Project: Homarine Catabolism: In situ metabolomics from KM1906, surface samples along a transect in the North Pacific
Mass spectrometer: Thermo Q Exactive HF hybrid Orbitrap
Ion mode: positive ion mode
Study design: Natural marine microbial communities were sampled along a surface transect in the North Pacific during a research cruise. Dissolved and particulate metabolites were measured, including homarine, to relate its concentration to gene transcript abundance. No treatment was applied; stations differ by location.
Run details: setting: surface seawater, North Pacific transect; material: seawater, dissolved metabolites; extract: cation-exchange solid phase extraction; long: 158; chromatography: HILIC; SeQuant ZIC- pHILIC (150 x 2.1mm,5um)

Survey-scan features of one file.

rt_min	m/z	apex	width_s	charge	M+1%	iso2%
5.93	115.123	4.0e5	183	-	-	-
5.95	128.954	2.6e5	30	-	-	-
6.12	128.131	9.0e4	33	-	-	-
6.21	130.159	2.9e5	25	-	-	-
6.23	174.137	1.8e5	34	-	-	-
6.26	61.040	2.5e5	10	-	-	-
6.34	128.954	2.6e5	21	-	-	-
6.35	247.167	1.2e6	343	1	13	-
6.40	130.159	2.6e5	16	-	-	-
6.46	87.092	2.2e5	24	-	-	-
6.54	141.114	8.2e4	42	-	-	-
6.56	125.071	2.3e5	63	-	-	-
6.59	137.046	8.2e4	34	-	-	-
6.62	166.050	8.7e4	37	-	-	-
6.68	127.073	1.1e5	8	-	-	-
6.74	131.118	1.7e5	12	-	-	-
6.79	100.076	2.0e5	5	-	-	-
6.80	116.107	2.2e5	177	-	-	-
6.82	119.087	8.0e4	9	-	-	-
6.87	225.208	1.2e5	122	-	-	-
6.87	269.057	1.1e5	25	-	-	-
6.91	287.008	2.3e5	29	-	-	-
6.97	114.055	1.2e5	28	-	-	-
6.99	76.076	5.4e6	25	1	4	-
6.99	139.050	1.4e5	24	1	10	-
7.00	118.052	1.0e5	21	-	-	-
7.02	127.073	3.4e5	28	1	5	-
7.02	119.087	8.7e4	15	-	-	-
7.04	468.973	8.6e4	22	-	-	-
7.07	112.051	1.3e5	24	-	-	-
7.08	117.049	4.7e6	23	-	-	-
7.08	245.981	2.1e5	29	1	10	-
7.08	119.053	8.5e4	23	-	-	-
7.10	116.052	1.1e5	22	-	-	-
7.10	233.090	9.8e4	18	-	-	-
7.14	139.030	1.3e5	19	-	-	-
7.23	106.087	1.9e5	39	-	-	-
7.25	92.038	6.5e5	218	-	-	-
7.29	89.108	2.0e5	91	-	-	-
7.31	124.087	5.7e5	5	-	-	-
7.31	339.346	1.4e5	850	-	-	-
7.31	212.074	8.8e4	36	-	-	-
7.32	128.954	5.1e5	15	-	-	-
7.32	96.081	3.3e5	25	-	-	-
7.32	75.101	2.5e5	144	-	-	-
7.32	112.062	1.7e5	13	-	-	-
7.32	95.061	1.3e5	142	-	-	-
7.32	80.050	1.1e5	23	-	-	-
7.34	100.076	2.6e5	216	-	-	-
7.34	125.071	2.1e5	131	-	-	-
7.36	181.012	4.6e7	22	1	3	-
7.36	180.008	8.3e5	20	-	-	-
7.36	130.159	2.5e5	143	-	-	-
7.36	119.992	1.1e5	22	-	-	-
7.37	171.113	9.2e5	209	-	-	-
7.37	141.074	8.8e5	4	1	7	-
7.37	72.082	5.9e5	106	-	-	-
7.37	87.092	2.6e5	81	-	-	-
7.37	131.118	2.0e5	102	-	-	-
7.37	141.114	1.3e5	88	-	-	-
7.37	96.045	1.2e5	7	-	-	-
7.37	73.077	1.0e5	5	-	-	-
7.43	97.085	1.3e5	12	-	-	-
7.43	172.116	8.6e4	176	-	-	-
7.49	123.097	2.3e5	21	-	-	-
7.51	119.084	1.8e5	21	-	-	-
7.56	118.087	4.6e7	22	1	5	-
7.56	124.100	9.0e6	22	-	-	-
7.56	176.140	1.1e5	17	-	-	-
7.56	140.046	1.1e5	20	-	-	-
7.57	128.954	5.5e5	14	-	-	-
7.57	197.067	9.7e4	20	-	-	-
7.59	96.081	2.9e5	5	-	-	-
7.69	158.154	1.6e5	46	1	12	-
7.69	116.035	9.1e4	20	-	-	-
7.71	89.108	1.7e5	18	-	-	-
7.74	96.081	2.4e5	10	-	-	-
7.79	128.071	8.7e4	11	-	-	-
7.90	128.071	9.7e4	11	-	-	-
7.91	146.081	1.0e5	23	-	-	-
7.94	140.034	2.1e5	21	-	-	-
7.94	115.047	1.2e5	21	-	-	-
7.96	89.108	1.6e5	89	-	-	-
7.98	87.092	1.7e5	40	-	-	-
8.04	208.116	1.4e5	19	1	14	-
8.06	138.055	5.3e5	20	1	8	-
8.06	191.090	1.2e5	20	-	-	-
8.10	96.081	2.3e5	51	-	-	-
8.10	141.114	8.2e4	74	-	-	-
8.39	190.050	9.6e4	23	-	-	-
8.42	190.108	5.1e5	175	-	-	-
8.43	126.896	2.3e5	22	-	-	-
8.43	124.898	2.2e5	23	-	-	-
8.45	155.054	6.0e5	19	1	5	-
8.47	104.071	2.9e6	246	1	5	-
8.48	75.101	2.0e5	23	-	-	-
8.48	177.036	9.5e4	25	-	-	-
8.51	122.082	2.0e6	18	1	4	-
8.57	121.032	1.1e6	20	1	5	5
8.70	72.082	3.3e5	38	-	-	-
8.73	140.034	9.7e4	20	-	-	-
8.73	80.132	8.2e4	18	-	-	-
8.75	126.137	2.4e5	12	-	-	-
8.76	234.077	6.1e5	222	-	-	-
8.81	120.066	7.2e5	18	1	4	-
8.96	213.060	8.7e4	16	-	-	-
9.00	130.159	1.8e5	69	-	-	-
9.00	155.082	1.4e5	18	-	-	-
9.00	278.904	1.2e5	38	-	-	-
9.00	180.984	1.0e5	15	-	-	-
9.03	95.025	2.0e5	9	-	-	-
9.04	113.035	2.0e5	7	-	-	-
9.08	183.965	2.3e5	20	-	-	-
9.09	128.954	7.0e5	44	1	1	-
9.11	138.974	5.6e5	18	1	3	-
9.11	62.983	2.0e5	49	-	-	-
9.11	96.081	1.7e5	12	-	-	-
9.12	113.035	2.7e5	13	1	5	-
9.14	102.128	1.6e5	181	-	-	-
9.17	116.071	4.3e5	19	1	6	-
9.17	194.118	3.7e5	26	-	-	-
9.17	95.025	2.5e5	17	1	4	-
9.19	122.109	2.8e5	18	-	-	-
9.23	123.115	1.2e6	18	-	-	-
9.25	86.061	2.2e5	179	-	-	-
9.26	237.936	8.2e4	17	-	-	-
9.30	72.082	3.6e5	31	-	-	-
9.30	112.062	2.3e5	11	-	-	-
9.30	119.069	1.8e5	173	-	-	-
9.30	96.081	1.7e5	152	-	-	-
9.30	125.071	1.4e5	55	-	-	-
9.33	75.101	2.2e5	73	-	-	-
9.36	181.012	8.0e4	7	-	-	-
9.39	161.067	8.5e4	20	-	-	-
9.40	212.095	3.5e6	266	1	7	-
9.44	82.946	1.8e5	26	-	-	-
9.47	292.036	1.1e5	28	-	-	-
9.48	80.949	4.6e5	28	-	-	-
9.54	86.061	2.1e5	9	-	-	-
9.58	132.102	4.6e5	20	1	7	-
9.58	140.959	1.0e5	42	-	-	-
9.58	143.082	8.4e4	20	-	-	-
9.64	86.061	2.1e5	6	-	-	-
9.65	89.035	1.1e5	18	-	-	-
9.70	86.061	2.2e5	20	-	-	-
9.71	134.081	2.2e5	14	1	8	-
9.87	135.048	3.4e6	17	1	6	5
9.87	162.113	1.7e5	18	-	-	-
9.92	72.082	2.5e5	5	-	-	-
9.95	191.054	1.4e5	15	-	-	-
9.96	129.066	5.4e5	16	1	6	-
9.96	169.072	3.4e5	17	1	6	-
10.04	72.082	3.1e5	9	-	-	-
10.06	86.061	2.2e5	25	-	-	-
10.06	236.149	1.7e5	15	1	13	-
10.06	112.062	1.5e5	9	-	-	-
10.07	98.072	1.8e5	218	-	-	-
10.10	111.092	2.7e5	68	-	-	-
10.20	275.992	4.3e5	18	1	8	-
10.20	72.082	3.0e5	15	-	-	-
10.20	97.992	2.0e5	49	-	-	-
10.20	115.123	1.6e5	68	-	-	-
10.30	119.069	1.7e5	22	-	-	-
10.30	204.054	1.1e5	64	-	-	-
10.37	90.056	1.2e5	18	-	-	-
10.41	75.101	2.0e5	35	-	-	-
10.43	105.074	1.3e5	14	-	-	-
10.46	100.076	1.9e5	13	-	-	-
10.47	86.061	1.8e5	10	-	-	-
10.54	61.040	2.1e5	72	-	-	-
10.55	105.074	1.1e5	49	-	-	-
10.55	245.021	9.2e4	13	-	-	-
10.57	146.981	1.0e5	248	-	-	-
10.57	267.003	9.2e4	15	-	-	-
10.61	97.992	2.2e5	22	-	-	-
10.63	61.040	2.3e5	21	-	-	-
10.63	86.061	1.7e5	7	-	-	-
10.69	62.983	2.9e5	96	-	-	-
10.72	72.082	3.0e5	32	-	-	-
10.72	309.041	1.4e5	209	-	-	-
10.74	112.062	1.8e5	13	-	-	-
10.75	86.061	1.8e5	75	-	-	-
10.77	100.113	1.0e5	54	-	-	-
10.79	97.992	2.4e5	19	-	-	-
10.79	294.952	9.2e4	174	-	-	-
10.82	100.076	2.3e5	12	-	-	-
10.82	119.069	1.7e5	31	-	-	-
10.82	156.991	9.9e4	4	-	-	-
10.89	179.074	2.2e5	15	-	-	-
10.92	130.047	6.8e5	17	1	3	-
10.92	174.011	3.2e5	18	-	-	-
10.94	152.029	2.8e5	19	-	-	-
10.94	90.056	8.7e4	22	-	-	-
10.97	93.074	5.4e5	18	-	-	-
10.99	61.040	1.9e5	6	-	-	-
11.02	157.074	5.8e5	21	1	7	-
11.03	111.069	1.8e5	21	-	-	-
11.06	132.077	4.2e5	16	1	5	-
11.06	356.881	1.1e5	131	-	-	-
11.08	139.123	1.5e5	57	-	-	-
